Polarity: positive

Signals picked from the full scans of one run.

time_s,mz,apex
945,747.542,4.6e1
945,100.013,4.5e1
945,444.449,4.3e1
945,795.536,3.9e1
945,707.462,3.6e1
945,662.630,1.3e2
945,449.374,9.5e1
945,489.411,7.9e1
945,597.607,7.3e1
945,704.680,6.5e1
945,652.546,6.5e1
945,457.346,6.0e1
945,420.346,5.9e1
945,611.620,4.9e1
946,615.524,1.4e2
946,513.509,1.2e2
946,527.421,9.3e1
946,686.635,7.9e1
946,673.620,5.5e1
946,553.426,5.1e1
946,732.713,3.7e1
946,728.687,3.1e1
946,450.397,1.3e2
946,698.601,8.2e1
946,486.494,7.6e1
946,675.640,6.9e1
946,397.334,6.8e1
946,625.630,6.3e1
946,414.399,4.6e1
946,395.341,4.2e1
947,491.425,1.1e2
947,477.406,9.8e1
947,641.562,9.0e1
947,528.538,8.8e1
947,354.293,6.2e1
947,597.487,6.2e1
947,694.630,6.1e1
947,754.646,4.7e1
947,667.676,3.5e1
947,644.593,1.4e2
947,660.621,1.4e2
947,650.635,1.3e2
947,502.427,1.3e2
947,465.403,1.3e2
947,658.609,1.2e2
947,503.419,1.1e2
947,609.584,1.1e2
947,649.623,9.9e1
947,514.422,9.2e1
947,443.329,7.9e1
947,486.393,6.4e1
947,406.338,5.4e1
947,718.700,5.0e1
947,453.781,3.4e1
948,476.410,1.4e2
948,406.924,1.4e2
948,445.327,1.3e2
948,475.390,1.0e2
948,672.622,1.0e2
948,434.369,7.6e1
948,583.478,7.0e1
948,669.587,6.1e1
948,541.424,5.8e1
948,354.190,4.4e1
948,457.451,4.4e1
948,598.521,1.5e2
948,397.207,1.4e2
948,453.405,1.1e2
948,503.429,9.6e1
948,613.543,9.5e1
948,357.260,8.6e1
948,688.646,8.4e1
948,394.339,6.3e1
948,409.343,6.2e1
948,726.642,5.8e1
948,595.481,5.2e1
948,245.879,5.1e1
948,678.243,4.6e1
949,642.565,1.3e2
949,467.425,1.3e2
949,640.573,1.1e2
949,635.613,1.1e2
949,423.355,1.1e2
949,422.368,9.8e1
949,702.673,5.8e1
949,282.276,4.9e1
949,742.673,4.2e1
949,688.498,3.9e1
949,545.472,1.3e2
949,397.212,1.3e2
949,690.667,9.0e1
949,666.667,7.4e1
949,659.497,6.6e1
949,693.596,6.4e1
949,273.170,6.2e1
949,616.437,6.0e1
949,706.703,5.0e1
949,720.710,4.8e1
949,726.504,4.6e1
949,407.931,4.6e1
